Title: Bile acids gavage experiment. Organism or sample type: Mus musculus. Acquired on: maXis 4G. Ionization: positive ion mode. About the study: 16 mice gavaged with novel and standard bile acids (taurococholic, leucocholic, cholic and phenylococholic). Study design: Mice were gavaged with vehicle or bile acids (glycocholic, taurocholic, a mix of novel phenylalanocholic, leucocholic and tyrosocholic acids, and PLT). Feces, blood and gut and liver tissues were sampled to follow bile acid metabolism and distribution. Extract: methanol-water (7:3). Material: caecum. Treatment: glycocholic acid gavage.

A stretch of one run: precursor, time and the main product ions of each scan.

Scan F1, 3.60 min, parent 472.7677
428.2605:100 242.1501:37 86.1015:28 429.2630:22 143.1203:18 197.1308:17 232.1399:16 231.1121:16 411.2343:14 136.0787:14

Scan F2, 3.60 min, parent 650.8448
650.8488:100 171.1145:43 568.3458:36 244.1671:25 143.1221:21 639.3802:17 230.0776:11 345.2240:11 569.3457:11 325.1833:11

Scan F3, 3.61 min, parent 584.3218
211.1444:100 183.1495:78 342.1276:68 479.2556:66 357.2072:47 455.2120:29 147.1145:27 120.0862:25 424.2157:25 229.1555:24

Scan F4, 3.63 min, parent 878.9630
878.9697:100 740.8995:21 741.3989:17 260.1985:14 876.4493:10 147.1172:9 277.1537:8 877.4272:8 585.3537:7 558.3284:7

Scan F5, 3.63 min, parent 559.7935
131.0837:100 159.0776:90 274.0998:57 445.2746:51 129.1047:41 375.1515:41 315.1667:40 201.1239:38 258.1440:38 215.1396:38

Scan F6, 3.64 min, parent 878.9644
878.9670:100 740.8926:36 741.3929:24 741.8946:15 260.1972:6 249.1601:4 585.3600:4 375.2209:4 277.1519:4 558.3239:4

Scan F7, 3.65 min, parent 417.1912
110.0744:100 136.0784:94 156.0779:81 237.1255:76 235.1171:59 120.0837:51 243.1069:36 285.1319:26 143.1219:25 193.0994:25

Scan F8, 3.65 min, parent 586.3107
249.1592:100 136.0780:60 260.1955:54 277.1531:49 211.1440:42 183.1500:39 375.2185:27 229.1537:23 147.1128:23 326.1643:22

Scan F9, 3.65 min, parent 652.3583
171.1145:100 143.1201:98 568.3411:57 244.1642:40 493.2064:32 136.0782:31 325.1848:20 320.1602:18 215.1429:17 320.1896:17

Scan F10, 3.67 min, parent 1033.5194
435.1888:100 599.3369:92 1033.5236:51 506.2295:37 600.3434:28 436.1916:27 581.3289:22 486.2551:18 528.2955:16 415.2194:14

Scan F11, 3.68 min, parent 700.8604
229.1551:100 230.1586:15 316.1858:12 277.1571:7 249.1599:6 211.1463:6 183.1521:4 672.3681:4 86.0999:4 698.3421:4

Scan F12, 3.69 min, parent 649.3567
143.1210:100 171.1147:95 284.1958:80 215.1390:68 357.2465:54 169.1360:51 169.0987:49 268.1641:46 371.2253:34 197.1280:33

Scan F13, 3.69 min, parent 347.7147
251.1501:100 223.1552:78 110.0747:62 344.1715:26 86.1007:24 178.1357:22 233.1412:13 302.1599:13 252.1511:10 224.1596:10

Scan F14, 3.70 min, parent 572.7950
230.0800:100 346.0876:98 215.1382:70 189.1233:63 86.1016:56 231.0637:53 187.1447:45 201.1238:44 185.0578:40 357.2124:38

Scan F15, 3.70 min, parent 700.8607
229.1543:100 230.1581:13 219.1364:11 277.1541:10 316.1854:9 120.0825:7 215.1392:7 249.1604:6 278.1529:5 568.3574:5

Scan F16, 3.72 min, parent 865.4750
865.4789:100 529.2945:59 863.4296:54 284.1990:52 371.2298:46 862.4458:40 458.2617:39 658.3418:34 844.4046:28 285.2029:26

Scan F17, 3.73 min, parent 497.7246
212.1029:100 120.0836:70 147.1150:59 129.1059:53 278.1546:46 127.0526:41 130.0894:37 173.0569:35 411.7006:32 398.1840:31

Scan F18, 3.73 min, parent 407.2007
120.0847:100 213.1597:31 155.0838:25 136.0788:22 129.1053:16 294.1768:14 207.1148:14 351.2027:14 147.1163:13 169.1359:11

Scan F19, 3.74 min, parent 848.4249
542.2822:100 848.4235:45 443.2122:36 543.2841:33 514.2844:26 429.1946:23 808.0009:17 444.2216:12 845.4455:11 328.1815:11

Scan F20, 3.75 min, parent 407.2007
120.0829:100 213.1602:30 128.1110:25 130.0909:25 86.1003:25 173.1295:22 147.1138:19 294.1805:18 275.1731:17 243.1332:16

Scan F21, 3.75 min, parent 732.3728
229.1550:100 503.2154:87 732.3741:65 730.4036:35 374.1664:29 182.0804:26 729.4552:22 243.1335:22 230.1551:22 263.1414:22

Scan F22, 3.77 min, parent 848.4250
542.2839:100 845.4696:72 844.4780:46 846.4740:45 543.2877:43 848.4244:35 443.2120:34 807.9948:34 359.1997:25 263.1371:20

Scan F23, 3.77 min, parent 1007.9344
573.2257:100 998.9257:94 234.1445:77 999.4315:63 387.1497:62 420.2229:54 1000.4213:43 793.3140:43 999.9423:33 630.2547:30

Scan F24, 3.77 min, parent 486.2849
166.0518:100 199.1820:31 215.1386:15 120.0864:13 243.1333:13 86.1007:12 242.1516:12 136.0779:12 227.1747:12 159.0945:11

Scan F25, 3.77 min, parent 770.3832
661.8279:100 219.1144:74 316.1666:65 542.2831:63 768.3955:62 329.1384:61 357.2483:61 661.3286:58 159.0934:56 229.1167:56

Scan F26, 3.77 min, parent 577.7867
249.1225:100 120.0833:90 277.1197:79 385.1751:49 203.1384:44 355.1643:42 183.1507:37 316.1507:36 201.1215:34 229.1235:33

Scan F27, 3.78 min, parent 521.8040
120.0845:100 363.2173:72 171.1143:68 143.1198:55 428.2597:39 436.7532:34 363.7190:27 329.1916:21 185.0934:21 318.1814:16

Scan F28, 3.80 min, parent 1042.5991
1042.6086:100 557.2861:36 229.1546:25 644.3511:10 204.0838:10 272.1587:9 187.1112:9 215.1380:9 644.3079:8 353.2143:8

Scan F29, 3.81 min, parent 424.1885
180.1031:100 124.0788:15 181.1060:12 138.0936:4 120.0850:4 303.1678:3 110.0751:2 125.0826:2 179.0938:1 121.0901:1

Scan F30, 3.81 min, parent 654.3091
136.0785:100 227.1775:64 471.2558:62 199.1806:56 147.0783:55 263.1400:23 201.1240:23 538.2742:23 197.1293:23 356.2158:22

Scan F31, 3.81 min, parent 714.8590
185.1660:100 213.1612:94 277.1545:52 249.1607:43 314.2041:34 303.1684:30 250.1629:24 136.0786:23 215.1383:22 385.2397:15

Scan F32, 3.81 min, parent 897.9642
229.1549:100 896.4163:50 230.1584:19 731.3327:14 897.9726:10 894.4576:10 895.4301:9 287.1330:8 732.3348:8 585.3707:7

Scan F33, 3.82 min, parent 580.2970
213.1607:100 185.1658:80 201.1243:57 312.2266:45 136.0781:31 235.1502:20 171.1506:17 355.1622:17 229.1198:16 120.0824:14

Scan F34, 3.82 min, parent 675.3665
215.1382:100 187.1444:62 675.3608:28 673.3708:28 311.1460:24 229.1617:24 86.1016:23 201.1232:20 228.1390:19 231.0976:19

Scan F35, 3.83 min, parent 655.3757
471.2542:100 147.0791:65 260.1598:44 212.1031:37 472.2562:25 325.1869:25 130.0538:22 454.2283:21 385.2415:17 296.1992:17

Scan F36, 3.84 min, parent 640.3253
185.1649:100 263.1368:74 229.1549:45 213.1589:44 291.1682:41 341.1704:37 260.1978:36 215.1390:34 375.2143:31 272.1596:30

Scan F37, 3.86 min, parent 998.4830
998.4901:100 263.1365:9 303.1691:8 362.2037:7 721.3309:6 477.2523:6 445.1938:6 387.1472:6 229.1511:5 391.2283:5

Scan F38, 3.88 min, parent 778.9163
498.2528:100 603.2954:84 778.9172:79 385.1699:79 403.1803:65 298.1375:51 516.2638:46 316.1481:42 585.2883:42 499.2555:30

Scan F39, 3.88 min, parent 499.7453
201.1240:100 380.1447:16 136.0782:16 229.1181:12 278.1539:11 147.1134:10 202.1266:9 217.0845:7 493.2271:7 229.1550:5

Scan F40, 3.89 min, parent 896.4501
896.4538:100 380.1441:63 493.2240:47 475.2254:47 494.2334:21 689.3584:21 303.1693:16 381.1507:14 893.4362:12 650.3359:12

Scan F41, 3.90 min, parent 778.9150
498.2530:100 385.1692:88 403.1800:84 603.2967:76 298.1375:74 778.9172:59 516.2651:50 316.1490:46 499.2560:30 585.2892:29

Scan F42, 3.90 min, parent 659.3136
215.1350:100 136.0741:51 159.0917:19 251.0992:18 183.1452:15 233.1239:11 216.1374:10 216.0951:10 261.1143:9 657.3175:9

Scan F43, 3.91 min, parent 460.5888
207.1126:100 244.1636:72 120.0841:52 235.1063:41 364.1463:30 277.1143:27 215.1392:26 129.1039:26 244.1319:23 159.1151:19

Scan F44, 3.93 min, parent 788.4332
517.2738:100 272.1588:99 419.2260:46 370.2051:43 242.1489:41 518.2766:27 472.2516:25 489.2839:25 420.2283:20 389.2127:18

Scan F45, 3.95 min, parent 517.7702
195.0895:100 226.1173:48 86.1016:48 110.0748:41 167.0944:27 284.1713:27 201.1194:25 215.1367:22 308.1742:21 272.1627:20

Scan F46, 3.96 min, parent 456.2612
309.1786:100 206.1171:71 144.1036:62 183.1493:56 180.1026:46 291.1639:45 136.0770:39 86.1003:33 187.1451:32 303.1742:31

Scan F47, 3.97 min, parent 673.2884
673.2930:100 344.1685:81 215.1388:34 548.2054:33 343.1651:33 469.2581:27 318.1310:24 300.1191:23 345.1726:23 229.1535:14

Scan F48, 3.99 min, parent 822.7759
819.4135:100 820.4231:68 818.9168:44 819.9165:43 820.9166:14 423.2582:11 544.2701:11 305.1812:11 529.2910:11 658.3420:9

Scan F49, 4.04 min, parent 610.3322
242.1504:100 157.1348:91 185.1299:74 355.2328:62 327.2380:59 454.3005:56 270.1800:46 341.2165:28 567.3851:25 383.2643:20

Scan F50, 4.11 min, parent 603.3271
199.1806:100 227.1747:51 263.1388:48 229.1558:47 244.1656:43 173.1301:38 120.0846:35 229.1219:32 201.1255:29 86.1001:29

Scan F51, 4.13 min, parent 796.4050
247.1445:100 360.2273:54 219.1488:36 796.4044:33 279.1328:29 735.3472:23 286.1394:17 187.1118:17 227.1691:15 794.4013:15

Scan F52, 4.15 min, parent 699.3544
215.1389:100 666.3560:92 243.1337:80 454.1945:52 699.3573:47 303.1773:43 579.3272:34 120.0820:33 619.2740:30 339.1642:29

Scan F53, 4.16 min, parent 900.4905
357.2135:100 358.2143:25 226.1203:13 898.4614:12 896.4566:11 897.4762:10 470.2921:8 430.1994:8 359.2181:6 391.1838:6

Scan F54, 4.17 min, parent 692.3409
159.0935:100 130.0680:78 147.1157:39 86.1025:25 260.1957:20 187.1446:20 160.0966:18 215.1382:18 235.1186:18 373.2747:17

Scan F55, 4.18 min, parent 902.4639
357.2116:100 470.3020:16 263.1385:12 358.2171:10 137.0820:9 245.1048:9 900.4623:9 670.2971:8 187.1066:8 309.1814:8

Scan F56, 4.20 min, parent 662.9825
230.1143:100 195.0786:38 119.0854:30 202.1180:15 120.0838:13 231.1198:13 229.1559:11 314.1310:11 212.1029:11 157.1378:11

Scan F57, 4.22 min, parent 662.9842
230.1148:100 119.0852:68 120.0862:38 195.0784:38 203.1019:32 213.0873:24 86.0997:20 201.1245:19 129.1067:18 314.1340:17

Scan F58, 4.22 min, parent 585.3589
199.1798:100 227.1760:98 229.1607:43 263.1382:28 86.1015:26 302.1461:20 215.1395:19 229.1197:18 517.2944:15 183.1126:14

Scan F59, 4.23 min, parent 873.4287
572.2209:100 643.2551:98 501.1818:96 388.0963:42 473.1859:37 573.2270:27 256.1641:23 756.3457:20 644.2545:18 502.1890:17

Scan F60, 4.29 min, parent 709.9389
214.1197:100 327.2033:53 244.1668:25 299.2049:24 709.9367:16 215.1219:16 357.2522:15 546.8420:13 186.1252:12 328.1988:9

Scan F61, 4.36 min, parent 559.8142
227.1757:100 147.0794:79 248.1234:74 199.1836:59 326.2446:53 531.2494:41 284.1375:39 130.0665:33 256.1453:33 130.0555:31

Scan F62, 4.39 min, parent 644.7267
244.1658:100 212.1041:60 640.4398:36 357.2474:35 201.1196:32 325.1871:27 385.2411:26 296.1968:26 569.3933:25 215.1432:23

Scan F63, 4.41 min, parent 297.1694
285.1584:100 211.1214:40 164.0712:35 283.1418:30 132.0874:19 286.1636:18 212.1257:17 125.0861:16 148.0767:16 226.1430:16

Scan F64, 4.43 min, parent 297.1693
285.1609:100 124.0783:42 211.1232:38 125.0863:28 126.0934:27 110.0620:26 225.1331:23 286.1642:23 136.0764:20 180.1015:19

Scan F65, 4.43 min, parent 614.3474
199.1824:100 227.1745:42 342.1982:42 300.1512:33 86.1007:28 200.1835:26 120.0795:24 490.2256:23 129.1073:22 263.1393:21

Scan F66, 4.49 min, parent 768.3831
303.1705:100 180.1020:45 464.2048:42 768.3768:28 766.3652:23 466.2177:21 339.1164:18 305.1966:17 304.1671:14 215.1436:14

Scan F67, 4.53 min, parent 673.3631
383.1250:100 180.1010:36 120.0830:20 159.0920:20 470.2553:19 303.1738:17 468.2474:17 384.1233:16 215.1359:15 212.1009:12

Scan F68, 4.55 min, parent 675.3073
383.1261:100 180.1023:64 470.2615:20 384.1257:20 120.0834:13 303.1725:9 159.0959:9 181.1036:8 470.2272:7 385.1165:7

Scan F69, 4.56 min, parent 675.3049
383.1259:100 180.1029:78 384.1301:25 470.2646:16 159.0924:7 86.1016:7 385.1257:6 181.1085:6 471.2589:5 120.0842:5

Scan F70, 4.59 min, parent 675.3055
383.1254:100 180.1036:78 384.1288:17 181.1074:9 470.2633:9 110.0771:6 385.1301:6 86.0998:5 471.2608:5 136.0771:4

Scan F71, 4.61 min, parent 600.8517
244.0937:100 187.0725:42 86.0994:38 313.1720:33 311.1653:29 185.1337:29 329.1797:28 159.0816:28 357.1746:28 341.1679:25

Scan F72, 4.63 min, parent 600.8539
244.0927:100 329.1801:58 311.1694:52 187.0719:44 357.1750:41 547.3240:37 428.2122:31 391.2333:29 278.1530:27 400.2163:23

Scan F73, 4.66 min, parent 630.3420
185.1657:100 213.1584:36 405.2048:26 110.0754:22 86.1010:20 180.1046:20 218.1481:18 327.1373:15 325.1435:15 129.1036:14

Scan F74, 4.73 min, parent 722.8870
300.1549:100 187.0727:80 272.1599:39 573.3138:39 86.1022:37 573.8214:28 260.1979:25 397.2039:22 254.1518:21 169.1004:20

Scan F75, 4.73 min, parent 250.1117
134.0476:100 182.0509:76 165.0232:20 150.0031:12 107.0370:9 152.0582:8 170.0674:7 167.0216:7 109.0516:6 183.0530:6

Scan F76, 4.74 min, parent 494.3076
180.1047:100 204.0670:70 312.1945:30 245.1524:29 330.2003:27 161.0619:24 313.1774:21 136.0746:20 369.1428:18 165.0575:17

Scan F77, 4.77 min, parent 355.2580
119.0871:100 107.0906:88 145.1078:72 202.2155:69 105.0734:62 133.1055:58 131.0903:56 159.1197:52 199.1453:46 147.1208:44

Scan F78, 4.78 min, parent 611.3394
180.1026:100 303.1722:14 181.1083:11 199.1819:7 136.0743:6 120.0833:6 173.1330:5 182.0824:5 110.0745:5 304.1708:5

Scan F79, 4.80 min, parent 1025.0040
442.2751:100 553.3018:97 535.2885:71 232.1420:37 554.2963:29 872.4144:27 454.2234:25 443.2777:25 436.2141:22 256.1280:21

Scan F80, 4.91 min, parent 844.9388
219.1324:100 688.3721:53 347.1883:50 329.1824:30 470.2401:24 689.3697:23 844.9404:23 330.1673:17 378.2029:15 355.2450:12

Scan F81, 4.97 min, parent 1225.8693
373.2720:100 391.2822:51 355.2613:38 817.5817:35 374.2750:27 818.5847:19 409.2926:16 392.2858:14 356.2646:8 819.5869:5

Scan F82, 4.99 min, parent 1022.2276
373.2703:100 391.2804:47 817.5809:45 355.2625:33 818.5803:22 374.2763:18 409.2948:15 392.2886:13 410.2935:10 356.2655:9

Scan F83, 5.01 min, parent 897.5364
373.2724:100 355.2610:67 374.2740:28 356.2655:17 391.2848:8 357.2690:4 487.2974:3 375.2762:3 337.2479:2 431.2756:2

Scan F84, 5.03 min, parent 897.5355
373.2736:100 355.2609:58 374.2765:26 356.2664:19 391.2807:9 375.2812:4 355.2087:3 357.2694:3 337.2545:3 392.2883:3

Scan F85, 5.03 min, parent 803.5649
341.2464:100 359.2558:64 342.2478:25 355.2595:14 360.2596:14 373.2711:10 395.2920:10 323.2392:9 356.2636:7 374.2740:5

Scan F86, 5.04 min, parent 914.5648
373.2737:100 408.3074:40 355.2592:30 374.2776:30 391.2800:18 506.2762:16 409.3175:9 426.3220:7 356.2646:6 375.2847:6

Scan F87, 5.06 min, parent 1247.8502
431.2735:100 839.5508:27 432.2785:25 373.2713:15 429.2575:12 840.5705:12 837.5593:10 433.2809:8 426.3186:6 391.2791:6

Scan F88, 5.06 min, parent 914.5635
373.2753:100 408.3071:42 355.2614:37 374.2787:24 413.2671:22 391.2831:16 409.3157:13 506.2745:12 356.2657:9 507.2847:7

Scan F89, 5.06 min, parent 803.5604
341.2468:100 359.2602:77 360.2602:34 355.2667:28 373.2675:24 342.2448:19 399.1830:18 395.2919:18 295.2262:16 311.2017:16

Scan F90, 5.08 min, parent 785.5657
379.2934:100 361.2831:52 380.2981:24 362.2883:10 344.2566:5 381.2992:3 355.2585:3 377.2256:2 290.2102:2 273.1840:2

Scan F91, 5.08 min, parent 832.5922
389.2662:100 353.2439:75 373.2712:56 371.2585:49 424.3039:34 407.2764:34 355.2607:33 390.2644:21 429.2617:19 426.3228:19

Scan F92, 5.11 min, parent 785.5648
379.2922:100 361.2828:37 380.2931:18 362.2870:6 355.2623:5 344.2610:5 381.2936:5 430.2548:5 263.1427:4 273.1791:4

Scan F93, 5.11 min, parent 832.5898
389.2686:100 407.2781:97 429.2589:69 371.2574:63 355.2602:61 373.2678:57 353.2482:52 424.2990:27 372.2587:25 390.2639:22

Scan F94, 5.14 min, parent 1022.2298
391.2824:100 817.5807:56 373.2716:51 818.5836:31 392.2854:28 374.2751:13 355.2614:11 819.5880:9 393.2890:4 356.2647:3

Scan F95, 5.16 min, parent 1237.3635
817.5836:100 391.2823:58 818.5818:57 839.5627:56 426.3185:54 431.2732:32 840.5660:29 373.2709:27 819.5889:24 427.3260:24

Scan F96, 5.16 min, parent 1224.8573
817.5801:100 818.5834:52 391.2825:32 373.2723:17 819.5878:14 392.2846:8 374.2745:4 815.5664:3 799.5695:3 355.2610:2

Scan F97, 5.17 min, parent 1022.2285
391.2823:100 817.5828:55 373.2717:51 818.5843:29 392.2856:27 374.2751:13 355.2614:10 819.5865:9 393.2878:5 356.2666:4

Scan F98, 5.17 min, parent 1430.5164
817.5823:100 818.5844:59 819.5850:15 391.2812:10 373.2653:5 1225.8613:3 392.2845:3 1226.8792:3 815.5505:3 820.6003:2

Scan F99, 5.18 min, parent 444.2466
138.0943:100 139.0985:21 251.1741:17 207.1482:17 122.0635:15 140.1112:13 159.1156:7 199.1096:7 147.0780:6 150.1276:6

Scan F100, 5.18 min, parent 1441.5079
817.5847:100 426.3209:44 839.5687:44 818.5806:32 840.5631:27 819.5754:20 431.2743:15 391.2892:12 355.2617:9 427.3158:9
